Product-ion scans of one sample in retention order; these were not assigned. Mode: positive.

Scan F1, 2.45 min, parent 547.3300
(86.9995,14)  (89.0161,89)  (90.0185,5)  (102.9988,4)  (122.0366,7)  (123.0411,6)  (133.0506,100)  (134.0553,7)
(135.0476,4)  (177.0845,23)  (178.0854,4)  (545.2706,5)

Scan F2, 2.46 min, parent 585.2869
(122.0338,29)  (123.0409,10)  (124.0503,9)  (139.0651,8)  (145.0650,4)  (155.0402,4)  (160.0118,6)  (163.0793,4)
(167.0613,4)  (173.0428,7)  (208.0721,5)  (217.0372,4)  (221.1114,6)  (249.1120,9)  (253.1037,5)  (267.0993,4)
(283.1007,7)  (283.1370,5)  (299.0711,4)  (311.1659,8)  (312.1367,4)  (323.0940,4)  (325.1458,5)  (453.3402,5)
(454.3422,4)  (525.2781,9)  (526.2896,6)  (558.0172,6)  (582.2704,5)  (582.3135,4)  (583.2919,100)  (585.2853,48)

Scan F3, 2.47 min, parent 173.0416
(104.0089,37)  (105.0083,4)  (128.0133,34)  (145.0425,8)  (155.0287,100)  (156.0312,11)  (173.0419,22)

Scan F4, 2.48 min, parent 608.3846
(86.9997,7)  (89.0158,62)  (122.0331,10)  (131.0344,7)  (133.0506,100)  (134.0544,9)  (160.0122,5)  (173.0437,6)
(175.0698,4)  (177.0830,39)  (221.1155,6)  (591.3613,12)  (608.3792,4)

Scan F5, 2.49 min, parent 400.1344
(80.9992,4)  (122.0339,100)  (123.0399,15)  (221.1166,22)  (249.1143,62)  (250.1162,7)  (400.1346,22)

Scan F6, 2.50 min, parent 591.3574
(109.0269,9)  (110.0324,9)  (122.0334,28)  (123.0421,11)  (124.0467,12)  (125.0214,9)  (133.0523,16)  (143.0508,9)
(154.0553,10)  (160.0116,100)  (161.0157,9)  (167.0629,9)  (173.0371,10)  (182.0527,13)  (191.0549,13)  (191.0802,9)
(211.0827,11)  (221.1161,9)  (227.1152,9)  (229.1075,10)  (249.1116,10)  (267.1375,9)  (274.1260,10)  (281.0813,10)
(282.1096,9)  (289.1229,9)  (291.1048,10)  (295.1332,9)  (307.1320,15)  (323.1307,11)  (350.1081,18)  (351.1193,11)
(372.1859,11)  (570.3298,10)  (589.2333,9)  (589.2913,19)

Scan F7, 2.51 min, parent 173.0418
(91.0096,5)  (104.0083,34)  (105.0102,5)  (128.0138,32)  (145.0430,12)  (146.0452,5)  (155.0284,100)  (156.0308,9)
(173.0416,17)

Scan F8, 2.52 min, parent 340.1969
(106.0249,52)  (107.0098,5)  (107.0287,4)  (112.9670,5)  (113.9982,19)  (134.0251,8)  (151.0532,9)  (160.0117,100)
(161.0154,13)  (162.0071,6)  (178.0578,11)  (193.0703,18)  (293.0798,15)

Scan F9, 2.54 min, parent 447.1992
(80.9986,7)  (89.0155,5)  (106.0251,7)  (122.0340,100)  (123.0414,46)  (124.0479,5)  (133.0505,5)  (137.0487,5)
(139.0632,32)  (167.0634,11)  (177.0856,6)  (191.1019,6)  (197.0373,9)  (206.1013,5)  (207.0224,12)  (219.1003,8)
(221.1146,6)  (225.0345,7)  (281.1029,7)  (447.2005,77)

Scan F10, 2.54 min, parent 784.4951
(87.0015,8)  (89.0163,55)  (90.0206,4)  (106.0241,6)  (122.0322,5)  (131.0356,10)  (133.0505,100)  (160.0119,8)
(175.0669,10)  (177.0836,51)  (178.0866,4)  (221.1159,11)  (265.1453,5)  (343.1159,6)  (353.1974,4)  (397.2415,4)
(447.1962,8)  (457.1519,13)  (767.4626,16)  (784.4939,15)

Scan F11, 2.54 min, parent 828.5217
(87.0003,9)  (89.0160,47)  (131.0336,9)  (133.0508,100)  (134.0540,10)  (175.0683,4)  (177.0837,55)  (178.0867,5)
(221.1160,13)  (265.1481,7)  (309.1785,5)  (343.1152,4)  (457.1546,6)  (811.4957,18)  (812.5002,7)  (828.5245,20)

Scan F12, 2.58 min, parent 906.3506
(122.0441,8)  (160.0117,12)  (295.1127,100)  (296.1157,16)  (313.1251,11)  (351.0880,5)  (472.1700,19)  (473.1723,5)

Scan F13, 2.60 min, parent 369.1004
(86.9823,7)  (99.9980,10)  (107.0091,15)  (113.9985,29)  (124.9977,7)  (128.0166,85)  (129.0197,4)  (130.0135,4)
(136.0412,6)  (137.0002,6)  (146.0301,7)  (152.0396,4)  (160.0116,100)  (161.0157,6)  (162.0080,5)  (174.0293,54)
(175.0330,5)  (183.0124,5)  (193.0708,46)  (194.0710,5)  (229.0432,8)  (257.0402,4)  (279.0990,24)  (325.1080,9)

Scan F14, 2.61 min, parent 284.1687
(69.0223,5)  (79.0085,15)  (81.0243,100)  (82.0282,9)  (83.9998,34)  (95.0431,44)  (96.0460,4)  (102.0136,18)
(123.0434,5)  (130.0142,33)  (137.0976,9)  (148.0283,25)

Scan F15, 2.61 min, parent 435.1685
(93.0096,17)  (106.0255,34)  (107.0440,15)  (111.0418,15)  (115.0368,13)  (122.0323,33)  (123.0442,13)  (131.0515,15)
(132.0096,100)  (133.0129,16)  (133.0650,22)  (147.0477,16)  (147.0821,12)  (149.0641,21)  (150.0219,27)  (151.0440,21)
(155.0524,13)  (155.0733,13)  (157.0686,12)  (159.0492,17)  (160.0127,12)  (161.0661,14)  (163.0824,19)  (167.0745,18)
(171.0839,12)  (173.0655,15)  (175.0805,13)  (210.0851,13)  (213.1024,13)  (215.0810,13)  (225.0760,13)  (265.0897,15)
(416.2407,16)  (432.2418,17)  (432.2579,19)  (433.2115,21)

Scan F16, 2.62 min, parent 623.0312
(160.0121,17)  (174.0293,6)  (279.0999,4)  (289.9252,5)  (325.1076,20)  (331.9403,11)  (351.9469,7)  (369.1012,9)
(373.9519,5)  (393.9607,21)  (413.9699,14)  (415.9652,12)  (455.9802,17)  (457.9763,6)  (475.9880,19)  (477.9845,35)
(540.0030,99)  (541.0060,13)  (558.0145,35)  (623.0316,100)

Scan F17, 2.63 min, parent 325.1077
(86.9825,8)  (99.9978,11)  (107.0090,19)  (128.0168,100)  (129.0190,6)  (130.0126,4)  (136.0409,6)  (146.0300,4)
(151.0538,5)  (174.0295,37)  (193.0708,29)  (194.0717,4)  (279.0984,15)  (325.1090,5)

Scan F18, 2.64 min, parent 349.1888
(95.0065,12)  (107.0452,13)  (109.0256,35)  (119.0470,22)  (122.0336,12)  (123.0426,28)  (125.0243,23)  (131.0498,21)
(133.0662,12)  (135.0454,19)  (135.0813,16)  (137.0248,14)  (139.0403,16)  (145.0667,26)  (149.0269,12)  (149.0626,16)
(151.0432,36)  (159.0842,21)  (161.0665,14)  (163.0819,63)  (165.0604,14)  (167.0410,100)  (168.0454,16)  (171.0895,13)
(173.0681,13)  (175.0820,11)  (187.0862,18)  (191.0806,31)  (197.1065,14)  (205.0966,26)  (206.1035,17)  (207.1117,13)
(209.0932,56)  (211.0874,13)  (224.1180,58)  (347.1741,18)

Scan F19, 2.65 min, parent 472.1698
(72.9818,11)  (104.0299,17)  (105.0283,13)  (106.0245,17)  (111.0414,19)  (121.0638,11)  (122.0422,35)  (123.0436,24)
(127.0404,14)  (131.0489,12)  (133.0488,14)  (133.0673,11)  (135.0460,14)  (139.0402,18)  (145.0699,15)  (149.0635,19)
(153.0580,14)  (157.0692,11)  (159.0470,22)  (160.0114,69)  (161.0648,16)  (163.0804,12)  (173.0664,13)  (183.0098,12)
(183.0748,14)  (189.0626,11)  (189.1001,16)  (191.0774,11)  (195.0742,13)  (203.0773,15)  (211.0312,12)  (219.0965,12)
(259.1489,20)  (295.1121,100)  (296.1168,17)  (470.2739,21)

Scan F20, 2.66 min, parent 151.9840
(64.9892,3)  (67.0054,3)  (79.0096,2)  (80.0036,16)  (89.9900,7)  (90.9972,6)  (92.0064,14)  (95.0062,3)
(96.9697,12)  (105.0060,4)  (106.0238,3)  (108.9714,30)  (109.9769,4)  (118.9992,42)  (120.0028,6)  (123.9849,51)
(124.9896,3)  (125.9824,3)  (133.9708,12)  (145.0323,2)  (151.9843,100)

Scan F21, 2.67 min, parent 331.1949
(93.0275,5)  (105.0291,5)  (109.0257,4)  (109.0609,5)  (120.0073,6)  (121.0276,9)  (121.0632,6)  (123.0430,7)
(135.0458,6)  (143.0513,5)  (145.0680,6)  (147.0475,5)  (149.0267,26)  (157.0701,5)  (159.0866,16)  (161.0643,6)
(163.0446,5)  (173.0659,5)  (177.0260,13)  (185.0676,9)  (189.0641,5)  (199.0855,6)  (203.0805,12)  (212.0608,6)
(213.0674,8)  (227.0831,6)  (231.0813,6)  (243.0824,12)  (255.0842,5)  (256.0879,5)  (269.1342,22)  (273.0930,21)
(274.0957,6)  (311.1494,9)  (329.1766,29)  (331.1952,100)

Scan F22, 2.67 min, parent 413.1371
(95.0427,21)  (106.0248,100)  (107.0426,15)  (109.0251,19)  (111.0387,14)  (113.0205,17)  (118.0267,15)  (119.0479,16)
(121.0623,12)  (122.0346,13)  (123.0428,41)  (131.0361,13)  (131.0513,16)  (132.0093,52)  (133.0287,12)  (134.0251,12)
(139.0408,14)  (145.0678,24)  (151.0430,19)  (153.0585,14)  (159.0851,17)  (161.0638,19)  (164.0404,76)  (165.0446,17)
(171.0857,20)  (173.0676,17)  (192.0388,34)  (193.0416,12)  (235.0496,13)  (265.0768,46)  (266.0843,11)  (301.0125,27)
(398.1106,46)  (410.2153,11)  (411.1873,14)  (411.2319,19)

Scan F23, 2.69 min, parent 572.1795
(106.0247,81)  (113.9988,21)  (128.0169,56)  (132.0091,31)  (134.0248,17)  (146.0282,15)  (160.0116,95)  (173.0422,22)
(174.0295,100)  (175.0333,11)  (175.0575,12)  (177.0378,10)  (189.0417,10)  (191.0583,13)  (201.0406,45)  (213.0416,16)
(217.0402,10)  (241.0395,13)  (259.0522,53)  (264.0936,15)  (265.0784,94)  (266.0821,17)  (287.0684,13)  (292.0918,24)
(293.0777,25)  (304.0969,10)  (310.1035,61)  (311.1059,12)  (333.0780,83)  (334.0817,17)  (337.1179,10)  (350.1048,28)
(368.1139,12)  (482.1812,14)  (483.1696,15)  (528.1885,23)

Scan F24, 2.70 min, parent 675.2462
(104.0294,11)  (106.0245,8)  (113.9984,5)  (122.0434,27)  (123.0437,5)  (132.0099,5)  (160.0117,20)  (161.0616,20)
(201.0407,9)  (259.0510,13)  (265.0793,16)  (277.0993,5)  (293.0732,7)  (310.1018,19)  (311.1048,4)  (320.1077,6)
(333.0774,39)  (334.0796,9)  (339.0854,9)  (373.1288,5)  (389.1242,10)  (453.1701,8)  (454.1723,4)  (480.1831,11)
(498.1942,100)  (499.1963,26)  (500.2055,6)  (516.2038,11)  (517.2089,4)

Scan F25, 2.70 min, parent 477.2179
(81.0246,10)  (93.0132,5)  (99.0393,5)  (106.0248,11)  (117.0521,10)  (123.0431,5)  (132.0087,100)  (133.0120,8)
(135.0660,12)  (150.0223,32)  (225.0798,15)  (269.0744,14)  (343.1176,4)  (459.2060,6)

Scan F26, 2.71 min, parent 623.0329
(125.9539,4)  (257.1092,10)  (289.9246,6)  (331.9412,10)  (351.9455,6)  (353.9448,5)  (393.9622,15)  (395.9572,4)
(413.9675,12)  (415.9637,11)  (455.9810,15)  (457.9775,6)  (475.9880,20)  (477.9842,32)  (478.9818,4)  (540.0036,84)
(541.0077,9)  (558.0142,29)  (623.0322,100)

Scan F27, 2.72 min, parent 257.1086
(111.0046,27)  (134.0253,15)  (136.0414,16)  (154.0343,12)  (156.0480,17)  (164.0403,25)  (168.0519,23)  (169.0585,36)
(170.0634,19)  (172.0699,18)  (182.0325,17)  (184.0473,22)  (184.0842,29)  (185.0450,17)  (185.0790,30)  (186.0883,41)
(187.0599,18)  (197.0578,33)  (198.0601,15)  (199.0612,45)  (200.0689,63)  (201.0741,14)  (201.1131,63)  (202.0975,13)
(212.0820,33)  (213.0414,50)  (213.0782,52)  (214.0864,54)  (227.0586,52)  (228.0663,36)  (229.0730,19)  (229.1112,100)
(230.1025,12)  (241.0764,77)  (242.0826,67)  (257.1106,16)

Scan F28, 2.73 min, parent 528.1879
(106.0254,37)  (123.0420,6)  (128.0174,32)  (132.0098,15)  (134.0252,9)  (147.0592,5)  (153.0594,6)  (154.0908,17)
(157.0436,5)  (160.0125,10)  (171.1196,11)  (174.0293,53)  (175.0317,6)  (175.0567,5)  (191.0552,4)  (228.0676,6)
(229.0739,5)  (229.1098,25)  (242.0834,5)  (257.1089,100)  (258.1107,16)  (261.0872,4)  (264.0955,9)  (265.0795,21)
(266.0838,4)  (292.0907,11)  (293.0779,6)  (307.0966,5)  (310.1035,15)  (333.1184,5)  (350.1033,11)  (437.1568,4)
(482.1792,5)  (483.1684,5)  (525.2703,5)  (528.1867,10)

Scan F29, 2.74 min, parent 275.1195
(91.0113,13)  (107.0093,10)  (117.0307,9)  (119.0468,17)  (123.0425,16)  (129.0339,9)  (131.0505,11)  (133.0649,12)
(142.0440,12)  (143.0531,14)  (145.0674,10)  (156.0615,9)  (157.0685,19)  (158.9876,10)  (167.0520,11)  (171.0573,19)
(173.0648,9)  (175.0811,11)  (184.0858,10)  (185.0569,9)  (195.0538,12)  (199.0613,15)  (200.0697,24)  (201.0215,55)
(201.1135,14)  (202.0258,11)  (213.0447,9)  (216.0712,11)  (219.0334,100)  (220.0412,19)  (227.0565,13)  (228.0710,12)
(229.0749,11)  (229.1111,21)  (241.0750,24)  (242.0834,22)

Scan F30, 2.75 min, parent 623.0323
(278.1731,7)  (287.9304,5)  (289.9261,5)  (331.9403,12)  (333.9362,4)  (351.9478,9)  (353.9425,6)  (393.9614,19)
(395.9579,4)  (413.9668,13)  (415.9630,13)  (455.9800,16)  (457.9774,6)  (475.9881,20)  (477.9830,33)  (478.9802,5)
(540.0026,94)  (541.0068,11)  (558.0135,32)  (623.0322,100)

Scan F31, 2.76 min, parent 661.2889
(106.0241,13)  (132.0101,5)  (160.0121,8)  (233.1116,6)  (278.1727,68)  (279.1771,12)  (313.1021,12)  (314.1073,5)
(321.0734,5)  (333.0761,9)  (339.0848,24)  (340.0894,6)  (341.0984,18)  (373.1285,100)  (374.1345,18)  (375.1376,6)
(389.1259,28)  (390.1289,5)

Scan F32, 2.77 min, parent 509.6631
(106.0252,9)  (113.9984,15)  (122.0369,5)  (123.0425,5)  (131.0491,4)  (132.0311,6)  (134.0237,4)  (149.0292,4)
(149.0648,8)  (150.0590,7)  (160.0122,47)  (161.0140,5)  (161.0594,5)  (162.0175,4)  (175.0563,6)  (201.0385,4)
(209.0943,4)  (213.1032,4)  (217.0416,7)  (233.1093,6)  (255.0915,9)  (277.1031,6)  (278.1730,100)  (279.1758,24)
(281.0910,5)  (283.1228,4)  (294.1292,7)  (304.0948,4)  (333.0752,12)  (507.2494,15)  (507.3081,6)

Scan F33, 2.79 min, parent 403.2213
(97.0235,4)  (123.0446,4)  (329.1808,5)  (331.1954,100)  (332.1996,15)  (403.2212,57)

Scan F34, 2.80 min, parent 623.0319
(160.0117,4)  (287.9316,4)  (289.9266,5)  (290.9099,4)  (331.9397,8)  (351.9472,6)  (353.9435,4)  (393.9609,17)
(413.9692,11)  (415.9635,11)  (455.9808,16)  (457.9789,5)  (475.9883,18)  (477.9836,30)  (478.9838,4)  (540.0034,88)
(541.0057,10)  (558.0134,29)  (623.0323,100)

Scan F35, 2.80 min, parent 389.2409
(97.0223,8)  (109.0250,10)  (109.0616,8)  (111.0412,9)  (119.0474,13)  (121.0277,9)  (121.0636,10)  (123.0425,14)
(125.0224,8)  (131.0503,8)  (132.0088,43)  (133.0288,8)  (133.0487,8)  (133.0655,7)  (135.0447,16)  (137.0627,13)
(145.0665,13)  (147.0845,9)  (149.0630,10)  (150.0223,9)  (159.0508,9)  (159.0849,9)  (161.0667,11)  (161.0996,9)
(163.0454,9)  (165.0611,12)  (173.0654,16)  (177.0630,12)  (179.0793,8)  (187.0852,8)  (187.1219,8)  (201.0216,8)
(257.0549,26)  (361.1893,31)  (387.2252,55)  (389.2409,100)

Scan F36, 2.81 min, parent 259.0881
(87.0003,7)  (155.0285,35)  (156.0322,5)  (173.0421,100)  (174.0450,8)  (259.0891,11)

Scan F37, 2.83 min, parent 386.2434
(109.0621,20)  (113.9984,28)  (119.0477,22)  (121.0275,20)  (123.0433,39)  (124.9975,27)  (132.0079,72)  (133.0294,30)
(133.0651,22)  (135.0453,33)  (137.0624,24)  (139.0416,18)  (145.0330,20)  (145.0672,28)  (147.0480,21)  (159.0497,22)
(159.0871,29)  (160.0119,44)  (161.0161,44)  (161.0644,70)  (162.0098,18)  (173.0670,21)  (184.0167,20)  (185.0679,28)
(187.0852,39)  (199.0853,21)  (201.1012,25)  (219.0334,21)  (227.1183,22)  (243.0362,21)  (245.1336,23)  (267.1414,24)
(281.1217,19)  (293.1573,24)  (351.2042,100)  (352.2072,17)

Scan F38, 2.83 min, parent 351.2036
(91.0104,12)  (105.0299,21)  (106.0247,44)  (107.0465,15)  (109.0615,100)  (113.9984,32)  (121.0636,13)  (123.0435,19)
(133.0312,16)  (133.0654,16)  (135.0444,28)  (143.0268,75)  (144.0288,12)  (145.0674,17)  (147.0464,16)  (149.0633,33)
(151.0424,39)  (157.0709,12)  (159.0484,19)  (159.0859,14)  (160.0117,48)  (161.0291,14)  (163.0800,12)  (171.0258,21)
(173.0416,24)  (173.1018,13)  (179.0419,16)  (189.0382,63)  (199.0231,15)  (201.0421,12)  (217.0364,69)  (259.0531,14)
(304.0921,82)  (305.0968,29)  (349.1839,29)  (351.2029,22)

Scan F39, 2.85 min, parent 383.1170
(113.9984,37)  (124.9986,21)  (127.0136,4)  (129.0552,4)  (136.9999,17)  (160.0116,100)  (161.0158,9)  (162.0078,4)
(164.0405,5)  (164.9989,6)  (172.0132,5)  (182.0219,29)  (183.0135,15)  (184.0164,5)  (194.0222,9)  (211.0298,10)
(213.0455,7)  (229.0423,25)  (236.0156,8)  (250.0915,16)  (257.0397,13)  (351.0883,5)

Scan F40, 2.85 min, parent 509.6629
(106.0246,14)  (113.9985,19)  (160.0117,100)  (161.0148,8)  (161.0400,6)  (162.0083,6)  (173.0417,4)  (201.0397,5)
(259.0519,5)  (320.0915,20)  (321.0946,5)  (333.0770,7)  (453.1520,4)

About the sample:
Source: Pseudo-nitzschia multistriata
MS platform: impact HD
Sample: extract: methanol; C18 solid phase extraction; material: culture supernatant (exometabolome)
Title: Pseudo-nitzschia multistriata
